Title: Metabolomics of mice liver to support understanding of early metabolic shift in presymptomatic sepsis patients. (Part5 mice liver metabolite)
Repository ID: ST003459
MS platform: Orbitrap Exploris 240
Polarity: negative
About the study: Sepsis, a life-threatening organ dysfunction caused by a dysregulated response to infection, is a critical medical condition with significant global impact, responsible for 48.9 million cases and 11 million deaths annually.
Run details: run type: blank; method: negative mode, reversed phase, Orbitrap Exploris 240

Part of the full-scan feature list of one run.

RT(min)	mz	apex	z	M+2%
8.14	579.809	3.1e4	-	-
8.14	187.098	3.1e4	-	-
8.14	251.938	3.0e4	-	-
8.15	474.192	3.7e4	-	-
8.15	756.740	3.6e4	-	-
8.15	181.908	3.0e4	-	-
8.16	172.909	4.6e4	-	-
8.16	690.750	3.7e4	-	-
8.16	149.004	3.6e4	-	-
8.16	241.145	3.2e4	-	-
8.16	157.863	3.2e4	-	-
8.17	305.860	4.4e4	-	-
8.17	146.884	3.0e4	-	-
8.17	184.890	2.5e4	-	-
8.18	517.779	3.9e4	-	-
8.18	576.862	3.9e4	-	-
8.18	204.897	3.5e4	-	-
8.18	105.017	3.1e4	-	-
8.18	538.801	2.2e4	-	-
8.19	478.777	4.9e4	-	-
8.19	451.808	3.7e4	-	-
8.19	185.875	3.5e4	-	-
8.19	119.033	3.2e4	-	-
8.19	260.902	2.7e4	-	-
8.19	244.884	2.5e4	-	-
8.19	455.787	2.5e4	-	-
8.21	102.933	7.0e4	-	-
8.21	375.843	6.5e4	-	-
8.21	384.874	4.7e4	-	-
8.21	669.749	4.6e4	-	-
8.21	295.137	4.3e4	-	-
8.21	860.679	3.4e4	-	-
8.21	672.780	3.4e4	-	-
8.21	173.876	3.1e4	-	-
8.21	186.853	3.1e4	-	-
8.21	256.921	2.7e4	-	-
8.21	251.914	2.6e4	-	-
8.21	156.895	2.2e4	-	-
8.22	190.888	4.1e4	-	-
8.22	748.724	3.6e4	-	-
8.22	426.103	3.3e4	-	-
8.22	437.222	3.1e4	-	-
8.22	292.883	2.9e4	-	-
8.22	131.935	2.2e4	-	-
8.23	247.902	9.5e4	-	-
8.23	175.910	4.2e4	-	-
8.23	339.859	2.8e4	-	-
8.24	285.853	3.7e4	-	-
8.24	480.811	3.2e4	-	-
8.24	128.871	3.0e4	-	-
8.24	392.893	2.9e4	-	-
8.24	679.705	2.7e4	-	-
8.24	372.901	2.2e4	-	-
8.25	126.905	3.4e4	-	-
8.25	141.936	3.1e4	-	-
8.25	208.977	2.4e4	-	-
8.26	219.951	7.7e4	-	-
8.26	127.942	5.5e4	-	-
8.26	198.932	4.9e4	-	-
8.26	171.947	3.6e4	-	-
8.26	350.858	3.1e4	-	-
8.27	444.022	8.2e4	-	-
8.27	206.855	7.3e4	-	-
8.27	216.883	6.8e4	-	-
8.27	514.893	4.7e4	-	-
8.27	178.904	3.2e4	-	-
8.27	667.704	2.8e4	-	-
8.27	240.855	2.5e4	-	-
8.28	324.908	3.6e4	-	-
8.28	141.868	3.3e4	-	-
8.28	488.808	2.7e4	-	-
8.29	488.828	9.0e4	-	-
8.29	173.909	5.8e4	-	-
8.29	505.801	5.4e4	-	-
8.29	288.936	3.5e4	-	-
8.29	134.047	3.3e4	-	-
8.29	131.944	2.7e4	-	-
8.29	527.808	2.6e4	-	-
8.30	222.901	4.8e4	-	-
8.30	257.176	4.0e4	-	-
8.30	191.946	2.8e4	-	-
8.31	310.857	5.3e4	-	-
8.31	346.863	4.0e4	-	-
8.31	860.677	3.5e4	-	-
8.31	290.890	3.0e4	-	-
8.31	236.879	2.7e4	-	-
8.31	493.819	2.5e4	-	-
8.31	232.840	2.3e4	-	-
8.33	446.161	5.1e4	-	-
8.33	489.825	4.2e4	-	-
8.33	365.884	3.4e4	-	-
8.33	673.743	3.0e4	-	-
8.34	102.934	7.8e4	-	-
8.34	174.908	6.9e4	-	-
8.34	384.935	5.9e4	-	-
8.34	508.874	4.3e4	-	-
8.34	372.900	3.0e4	-	-
8.35	439.888	7.3e4	-	-
8.35	657.749	5.4e4	-	-
8.35	591.762	3.9e4	-	-
8.35	766.695	3.5e4	-	-
8.35	162.934	3.1e4	-	-
8.35	223.951	2.6e4	-	-
8.35	261.900	2.5e4	-	-
8.35	418.846	2.4e4	-	-
8.35	588.821	2.3e4	-	-
8.35	228.897	2.3e4	-	-
8.36	204.018	6.5e4	-	-
8.36	155.897	4.8e4	-	-
8.36	257.919	4.8e4	-	-
8.36	173.876	3.6e4	-	-
8.36	507.876	3.4e4	-	-
8.36	187.873	3.3e4	-	-
8.36	251.938	2.9e4	-	-
8.36	105.017	2.6e4	-	-
8.36	178.961	2.4e4	-	-
8.37	556.764	5.3e4	-	-
8.37	556.720	3.2e4	-	-
8.37	218.868	2.9e4	-	-
8.37	437.814	2.9e4	-	-
8.38	227.901	4.1e4	-	-
8.39	93.909	5.1e4	-	-
8.39	221.842	4.3e4	-	-
8.39	330.827	3.9e4	-	-
8.39	496.790	3.8e4	-	-
8.39	343.893	3.6e4	-	-
8.39	426.103	2.9e4	-	-
8.39	630.765	2.8e4	-	-
8.39	116.907	2.7e4	-	-
8.39	293.178	2.5e4	-	-
8.39	128.871	2.4e4	-	-
8.40	622.707	5.6e4	-	-
8.40	790.696	3.3e4	-	-
8.40	643.777	2.4e4	-	-
8.41	210.867	6.2e4	-	-
8.41	446.906	5.9e4	-	-
8.41	278.890	4.2e4	-	-
8.41	437.222	3.7e4	-	-
8.41	204.974	2.5e4	-	-
8.41	202.929	2.3e4	-	-
8.41	644.849	2.2e4	-	-
8.42	286.051	9.3e4	-	-
8.42	163.978	4.6e4	-	-
8.42	271.874	4.6e4	-	-
8.42	87.925	3.6e4	-	-
8.42	132.923	3.2e4	-	-
8.42	330.899	3.0e4	-	-
8.42	179.903	2.2e4	-	-
8.44	250.884	4.4e4	-	-
8.44	355.849	3.7e4	-	-
8.44	84.991	3.4e4	-	-
8.44	463.890	3.4e4	-	-
8.44	136.906	3.2e4	-	-
8.44	181.908	3.0e4	-	-
8.44	256.921	2.9e4	-	-
8.45	480.811	4.8e4	-	-
8.45	598.854	4.6e4	-	-
8.45	468.817	3.3e4	-	-
8.45	539.825	3.0e4	-	-
8.45	333.864	2.9e4	-	-
8.45	350.858	2.9e4	-	-
8.46	601.762	6.5e4	-	-
8.46	184.856	5.1e4	-	-
8.46	256.868	3.9e4	-	-
8.46	417.849	3.5e4	-	-
8.46	672.780	3.4e4	-	-
8.46	233.890	3.2e4	-	-
8.46	146.884	3.0e4	-	-
8.46	500.784	2.9e4	-	-
8.46	225.890	2.7e4	-	-
8.47	163.897	9.3e4	-	-
8.47	530.792	3.4e4	-	-
8.47	690.749	3.3e4	-	-
8.47	131.944	3.3e4	-	-
8.47	244.884	2.8e4	-	-
8.47	608.735	2.5e4	-	-
8.48	205.883	5.7e4	-	-
8.48	165.894	3.8e4	-	-
8.48	216.870	3.5e4	-	-
8.49	353.849	5.9e4	-	-
8.49	207.976	5.9e4	-	-
8.49	187.097	3.1e4	-	-
8.49	550.800	3.0e4	-	-
8.49	403.849	3.0e4	-	-
8.49	119.033	3.0e4	-	-
8.49	89.941	2.9e4	-	-
8.49	611.718	2.4e4	-	-
8.50	213.873	8.6e4	-	-
8.50	387.286	6.6e4	-	-
8.50	479.066	5.7e4	-	-
8.50	161.894	4.7e4	-	-
8.50	519.778	3.9e4	-	-
8.50	538.801	2.9e4	-	-
8.50	208.977	2.3e4	-	-
8.51	233.861	9.5e4	-	-
8.51	517.968	7.4e4	-	-
8.51	573.789	4.6e4	-	-
8.51	615.040	4.5e4	-	-
8.51	215.862	3.2e4	-	-
8.51	265.877	2.8e4	-	-
8.52	308.864	5.5e4	-	-
8.52	75.009	3.4e4	-	-
8.52	251.938	3.2e4	-	-
8.52	641.778	2.8e4	-	-
8.52	602.765	2.8e4	-	-
8.52	220.945	2.7e4	-	-
8.52	156.895	2.7e4	-	-
8.52	582.881	2.5e4	-	-
8.53	466.816	7.6e4	-	-
8.53	170.910	5.5e4	-	-
8.53	619.767	5.2e4	-	-
8.53	248.922	3.5e4	-	-
8.54	602.792	9.5e4	-	-
8.54	289.895	5.6e4	-	-
8.54	178.904	3.8e4	-	-
8.54	302.874	3.6e4	-	-
8.54	556.720	3.0e4	-	-
8.54	538.826	2.9e4	-	-
8.54	276.896	2.8e4	-	-
8.56	102.934	7.9e4	-	-
8.56	382.131	5.4e4	-	-
8.56	511.071	5.4e4	-	-
8.56	586.818	4.9e4	-	-
8.56	309.153	4.4e4	-	-
8.56	464.803	4.2e4	-	-
8.56	501.116	3.4e4	-	-
8.56	579.059	3.0e4	-	-
8.56	181.907	2.8e4	-	-
8.57	219.951	1.0e5	-	-
8.57	125.899	9.5e4	-	-
8.57	433.128	6.3e4	-	-
8.57	106.944	5.2e4	-	-
8.57	141.936	3.2e4	-	-
8.57	237.959	2.5e4	-	-
8.58	271.929	8.0e4	-	-
8.58	440.886	6.6e4	-	-
8.58	325.833	5.8e4	-	-
8.58	647.046	5.5e4	-	-
8.58	724.702	5.3e4	-	-
8.58	443.083	4.5e4	-	-
8.58	474.192	3.7e4	-	-
8.58	324.908	3.7e4	-	-
8.58	306.859	3.4e4	-	-
8.58	535.807	2.6e4	-	-
8.59	126.874	3.8e4	-	-
8.59	498.785	3.8e4	-	-
8.59	673.742	3.6e4	-	-
8.59	204.897	3.5e4	-	-
8.59	195.855	3.2e4	-	-
8.59	477.778	3.0e4	-	-
8.59	314.848	3.0e4	-	-
8.59	184.890	2.8e4	-	-
8.59	167.924	2.7e4	-	-
8.59	340.203	2.5e4	-	-
8.59	174.865	2.5e4	-	-
8.60	593.795	5.0e4	-	-
8.60	266.896	3.8e4	-	-
8.60	274.960	3.7e4	-	-
8.60	355.849	3.3e4	-	-
8.60	100.953	3.2e4	-	-
8.60	407.879	3.1e4	-	-
8.60	451.808	3.0e4	-	-
8.60	214.880	2.6e4	-	-
8.60	130.940	2.4e4	-	-
8.61	102.934	8.3e4	-	-
8.61	162.893	5.7e4	-	-
8.61	165.844	4.4e4	-	-
8.61	171.947	4.2e4	-	-
8.61	186.934	3.1e4	-	-
8.61	159.887	2.9e4	-	-
8.62	216.864	8.9e4	-	-
8.62	193.857	7.3e4	-	-
8.62	235.858	7.1e4	-	-
8.62	103.920	5.4e4	-	-
8.62	165.933	5.1e4	-	-
8.62	233.155	5.1e4	-	-
8.62	738.767	4.7e4	-	-
8.62	557.871	2.7e4	-	-
8.62	246.908	2.4e4	-	-
8.63	136.902	6.1e4	-	-
8.63	271.192	3.9e4	-	-
8.63	136.984	3.9e4	-	-
8.63	87.925	3.7e4	-	-
8.63	189.940	3.2e4	-	-
8.63	148.939	3.1e4	-	-
8.63	159.008	3.0e4	-	-
8.63	482.811	2.8e4	-	-
8.63	532.789	2.4e4	-	-
8.64	199.887	4.4e4	-	-
8.64	436.132	4.0e4	-	-
8.64	292.883	2.8e4	-	-
8.64	236.920	2.8e4	-	-
8.64	123.911	2.7e4	-	-
8.64	186.114	2.6e4	-	-
8.64	293.178	2.2e4	-	-
8.65	171.886	4.8e4	-	-
8.65	496.790	3.7e4	-	-
8.65	176.949	2.9e4	-	-
8.66	231.871	3.9e4	-	-
8.66	426.829	3.8e4	-	-
8.66	342.824	3.5e4	-	-
8.66	414.851	3.1e4	-	-
8.66	156.895	2.9e4	-	-
8.68	209.834	9.9e4	-	-
8.68	180.906	9.7e4	-	-
8.68	281.902	9.3e4	-	-
8.68	242.887	9.1e4	-	-
8.68	131.952	9.0e4	-	-
8.68	556.816	5.4e4	-	-
8.68	178.911	5.1e4	-	-
8.68	88.933	4.9e4	-	-
8.68	285.853	4.7e4	-	-
8.68	654.805	3.9e4	-	-
8.68	251.914	3.3e4	-	-
8.68	744.784	3.3e4	-	-
8.68	333.864	3.2e4	-	-
8.68	228.897	2.5e4	-	-
8.69	458.161	1.0e5	-	-
8.69	448.132	8.1e4	-	-
8.69	316.875	8.0e4	-	-
8.69	536.805	6.0e4	-	-
8.69	207.968	5.8e4	-	-
8.69	295.882	4.6e4	-	-
8.69	270.971	4.4e4	-	-
8.69	474.781	4.2e4	-	-
8.69	524.775	4.2e4	-	-
8.69	121.923	4.1e4	-	-
8.69	178.961	3.5e4	-	-
8.69	617.767	3.4e4	-	-
8.69	464.879	2.9e4	-	-
8.69	403.849	2.9e4	-	-
8.69	187.097	2.9e4	-	-
8.70	302.912	6.4e4	-	-
8.70	237.873	5.6e4	-	-
8.70	294.953	5.4e4	-	-
8.70	660.824	4.6e4	-	-
8.70	544.818	3.8e4	-	-
8.70	438.103	3.7e4	-	-
8.70	187.889	3.4e4	-	-
8.70	394.818	3.0e4	-	-
8.70	678.796	2.9e4	-	-
8.70	261.881	2.9e4	-	-
8.70	232.840	2.8e4	-	-
8.71	191.860	7.1e4	-	-
8.71	263.866	5.2e4	-	-
8.71	141.913	5.1e4	-	-
8.71	517.779	2.9e4	-	-
8.71	257.906	2.5e4	-	-
8.71	130.984	2.4e4	-	-
8.72	226.900	8.9e4	-	-
8.72	228.908	8.7e4	-	-
8.72	269.877	7.0e4	-	-
8.72	283.856	5.4e4	-	-
8.72	173.876	4.3e4	-	-
8.72	406.862	4.0e4	-	-
8.72	604.792	4.0e4	-	-
8.72	132.923	3.9e4	-	-
8.72	162.934	3.6e4	-	-
8.72	157.863	3.5e4	-	-
8.72	344.864	3.5e4	-	-
8.72	187.873	3.1e4	-	-
8.72	215.862	3.0e4	-	-
8.72	147.935	2.9e4	-	-
8.72	407.879	2.9e4	-	-
8.73	209.919	5.1e4	-	-
8.73	171.879	5.0e4	-	-
8.73	365.884	3.6e4	-	-
8.73	669.749	3.3e4	-	-
8.73	181.907	3.0e4	-	-
8.74	670.780	7.0e4	-	-
8.74	688.752	5.7e4	-	-
8.74	458.862	4.8e4	-	-
8.74	174.926	4.7e4	-	-
8.74	624.754	4.4e4	-	-
8.74	624.707	3.7e4	-	-
8.74	221.842	3.7e4	-	-
8.74	294.869	3.6e4	-	-
8.74	321.872	3.2e4	-	-
8.74	348.839	3.1e4	-	-
8.74	117.000	3.1e4	-	-
8.74	124.891	3.0e4	-	-
8.74	300.953	2.7e4	-	-
8.75	237.931	5.1e4	-	-
8.75	143.932	4.4e4	-	-
8.75	204.974	3.5e4	-	-
8.76	656.715	6.9e4	-	-
8.76	158.939	4.0e4	-	-
8.76	256.921	2.6e4	-	-
8.79	553.876	5.8e4	-	-
8.79	186.934	4.9e4	-	-
8.79	305.870	4.8e4	-	-
8.79	404.953	4.6e4	-	-
8.79	290.890	4.1e4	-	-
8.79	152.978	3.5e4	-	-
8.79	829.184	3.5e4	-	-
8.79	159.887	3.0e4	-	-
8.79	123.911	2.9e4	-	-
8.80	300.920	1.0e5	-	-
8.80	203.087	8.1e4	-	-
8.80	248.922	7.4e4	-	-
